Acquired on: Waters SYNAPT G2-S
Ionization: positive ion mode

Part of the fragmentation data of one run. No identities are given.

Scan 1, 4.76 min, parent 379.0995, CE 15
140.0251[648],142.1621[596],160.0928[683],173.1361[911],178.1206[648]
203.0678[946],210.9650[946],214.1774[754],238.0259[736],238.1113[596]
255.1044[824],255.7899[631],282.2716[719],283.2180[648],295.9985[596]
300.9723[859],321.1820[579],326.0078[754],349.6768[631],351.0197[719]
370.4504[561],373.2193[999]

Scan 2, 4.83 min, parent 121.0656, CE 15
103.5267[999]

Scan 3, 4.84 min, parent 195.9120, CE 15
113.9660[999],124.9072[283],126.0610[509],128.0661[490],129.0715[358]
130.8298[370],145.0655[339],153.0669[283],156.9587[320],157.1023[509]
166.0256[603],188.9868[773]

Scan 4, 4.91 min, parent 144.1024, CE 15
104.0108[319],106.0643[347],144.0996[999]

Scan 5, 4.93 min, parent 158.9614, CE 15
105.0697[500],115.0547[571],116.0641[904],117.0538[566],121.0624[617]
121.0767[642],131.0760[999],146.0582[357]

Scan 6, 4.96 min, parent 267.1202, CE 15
104.0616[184],113.9530[256],129.0629[171],132.9054[328],142.8743[177]
143.0182[158],149.9081[388],165.0231[171],166.9367[236],177.0534[210]
191.0686[177],198.0556[315],207.0860[279],207.0910[175],209.0519[184]
216.9433[197],230.0581[184],250.1420[204],251.1655[164],252.9818[184]
255.8510[184],267.1230[999]

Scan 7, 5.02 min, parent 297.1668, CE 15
119.0187[383],120.9759[999],124.0089[829],130.0661[425],133.0316[354]
137.9053[340],144.0954[701],148.9247[441],150.0900[638],151.0222[361]
153.9109[425],173.9137[574],186.1039[510],187.9906[595],192.0426[850]
195.0682[448],195.0755[593],197.0816[468],220.8236[359],246.0447[425]
247.1622[531],264.1057[531]

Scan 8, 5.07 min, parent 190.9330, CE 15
103.0584[525],105.0321[222],106.0142[333],107.0511[172],119.0861[354]
121.0662[999],125.0460[152],125.9637[192],129.0225[141],132.0602[200]
136.0440[344],138.0627[152],144.0567[273],151.0366[495],153.0727[141]
163.0634[192],170.9133[162]

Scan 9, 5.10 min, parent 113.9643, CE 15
108.4418[999]

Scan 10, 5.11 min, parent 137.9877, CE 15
103.5773[856],110.0373[904],124.0743[999]

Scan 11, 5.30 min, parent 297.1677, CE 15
110.9732[288],124.9724[318],126.9887[394],132.9030[711],133.9088[726]
139.0062[348],142.0366[363],149.9220[303],149.9775[288],151.9945[363]
152.9849[288],159.9448[575],166.0808[560],178.1084[348],181.0992[409]
181.1205[620],182.0729[848],195.0672[681],195.0744[333],221.0511[666]
237.0952[333],279.7229[999]

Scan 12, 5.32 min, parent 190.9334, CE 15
107.0490[799],107.0887[575],110.0068[350],112.9900[400],120.0837[375]
123.0454[624],133.0660[799],151.1117[999],161.0134[400]

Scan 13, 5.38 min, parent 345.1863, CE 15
119.0866[682],134.0611[799],137.0591[771],143.0874[514],153.0254[796]
159.0802[571],172.9966[485],175.1142[485],178.0772[999],187.0838[853]
199.1121[628],204.8301[542],205.0429[571],213.0690[542],239.0341[568]
249.8276[571],249.8862[628],282.1876[485],299.2357[685],303.0511[685]
314.1331[913],329.1696[542]

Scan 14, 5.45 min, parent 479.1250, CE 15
153.0214[354],176.0687[326],177.0230[251],181.1080[233],197.1021[270]
199.0258[298],211.0728[270],219.0126[214],239.1191[326],248.8854[242]
259.0473[205],265.0448[531],279.0535[298],303.0862[999],304.0981[205]
307.0945[205],365.3518[372],365.6616[251],367.1746[224],368.1364[233]
386.9644[242],479.1259[300]

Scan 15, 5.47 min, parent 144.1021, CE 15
102.0120[999],117.9386[580],120.0776[483],141.9445[709],144.1037[516]

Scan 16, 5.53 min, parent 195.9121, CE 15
108.0556[128],111.0448[940],113.9638[147],120.9534[193],125.0276[284]
133.0769[147],136.0484[174],139.0356[147],142.0771[156],154.0603[999]
155.0875[321],157.9621[303],171.2088[248],183.0787[266]

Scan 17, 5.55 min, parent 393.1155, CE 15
105.0359[333],159.1199[333],173.1324[319],173.8273[253],183.8974[253]
211.9777[261],213.0467[268],216.7678[369],227.0179[282],248.8702[290]
259.1922[319],281.8925[405],286.1577[304],293.6820[384],297.8568[463]
302.7773[282],318.6739[290],325.3000[999],326.0109[326],336.9856[376]
338.8444[282],371.0073[311]

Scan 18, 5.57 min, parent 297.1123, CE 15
105.0718[729],106.9405[856],107.0503[380],132.0913[491],132.9030[666]
133.0656[602],135.0804[682],140.9193[507],155.0181[333],155.0843[682]
166.9323[539],167.9221[412],173.0271[363],184.9419[365],210.8133[428]
212.0292[333],213.0828[761],221.0496[856],223.1464[523],233.8519[380]
237.1641[380],280.1414[999]

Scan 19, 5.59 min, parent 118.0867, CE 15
110.9382[937],118.0864[999]

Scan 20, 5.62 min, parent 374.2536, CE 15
105.0713[824],118.0633[490],138.0773[444],157.8954[666],166.0441[547]
190.0760[568],192.1002[568],192.9706[490],203.1061[470],207.1216[685]
211.0609[588],214.0048[685],217.0240[447],241.0582[568],253.8752[490]
259.1030[921],275.1556[470],302.2268[509],304.1295[999],338.1930[549]
347.7327[627],350.0734[451]

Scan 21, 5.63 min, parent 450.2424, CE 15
126.1185[478],159.0448[319],183.0668[593],192.0577[304],206.0372[507]
206.9751[999],220.9209[304],268.0457[348],274.1238[927],289.0983[376]
295.9671[333],316.7148[521],316.7505[434],332.0184[492],337.1560[348]
350.0432[391],355.9581[376],365.0699[478],373.1094[507],389.0996[449]
411.4461[507],421.9121[565]

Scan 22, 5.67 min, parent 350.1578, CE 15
116.9666[328],117.0346[283],131.0527[537],139.0085[313],147.1174[611]
153.0268[999],170.0618[354],181.1383[283],187.1151[283],201.8482[343]
209.1515[432],218.8504[296],235.0249[507],239.8731[343],245.0867[492]
247.9798[296],250.8377[567],251.1321[328],289.8419[298],291.0666[358]
292.0888[343],309.0589[328]

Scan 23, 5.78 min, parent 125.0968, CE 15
107.6573[999]

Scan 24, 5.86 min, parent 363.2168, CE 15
110.0819[410],119.0852[753],123.0831[655],130.0875[622],132.0621[999]
151.0459[557],163.0093[606],171.0290[475],171.9734[835],211.1147[426]
218.1072[426],218.1211[475],219.0904[655],236.1504[524],239.1288[426]
273.1117[475],279.0743[737],302.1473[540],319.1954[459],321.7310[557]
322.0269[524],338.1010[606]

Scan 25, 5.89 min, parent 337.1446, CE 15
127.0036[26],144.0586[26],153.0610[34],167.0675[42],181.0628[53]
204.0491[27],207.0006[27],214.0914[27],225.1008[32],233.0642[27]
237.0256[26],237.0717[27],249.1482[48],255.0884[80],273.1016[42]
273.9842[42],274.1539[999],275.1581[246],275.1673[34],276.1634[75]
325.0087[34],337.1454[441]

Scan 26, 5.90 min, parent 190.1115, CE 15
100.9041[303],104.0150[493],107.0873[999],121.0650[240],123.0070[354]
125.0433[266],131.0902[236],134.1002[202],135.1194[227],136.0229[210]
147.1182[202],147.9973[493],149.0037[228],152.0619[213],152.9904[303]
153.0688[240],166.0086[228],168.9549[202],174.0112[240],177.0697[252]
177.0861[253],181.9362[302]

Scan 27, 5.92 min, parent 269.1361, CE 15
104.0619[338],111.9621[400],128.0622[359],130.0751[359],139.0885[379]
147.9988[999],149.0064[420],150.0673[440],154.0643[359],169.0725[451]
171.9996[502],173.1356[533],174.0148[369],179.0202[338],179.0362[394]
188.0343[440],191.0719[481],196.0772[379],207.0314[400],209.0821[553]
224.0555[502],229.0785[321]

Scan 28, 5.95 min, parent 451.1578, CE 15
135.1191[533],136.1187[309],155.0353[309],173.0963[373],175.1104[500]
186.1066[288],198.0919[298],203.1052[298],205.9736[628],222.0219[394]
248.0107[298],275.1234[999],276.1312[671],277.1724[554],319.1177[298]
324.1188[330],332.0901[405],359.1878[479],361.1102[351],389.1694[479]
413.2678[458],415.2178[330]

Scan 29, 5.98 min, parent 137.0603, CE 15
137.0592[999]

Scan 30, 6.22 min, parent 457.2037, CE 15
129.0734[21],135.1026[23],187.1496[18],230.7903[18],260.8560[18]
266.9507[19],267.7073[21],281.1721[999],282.1773[194],310.8260[21]
336.0727[20],364.6741[34],368.3544[25],375.9125[19],398.2811[25]
406.3400[24],415.0101[20],425.8899[37],438.4262[38],443.0163[21]
443.4732[26],457.2042[169]
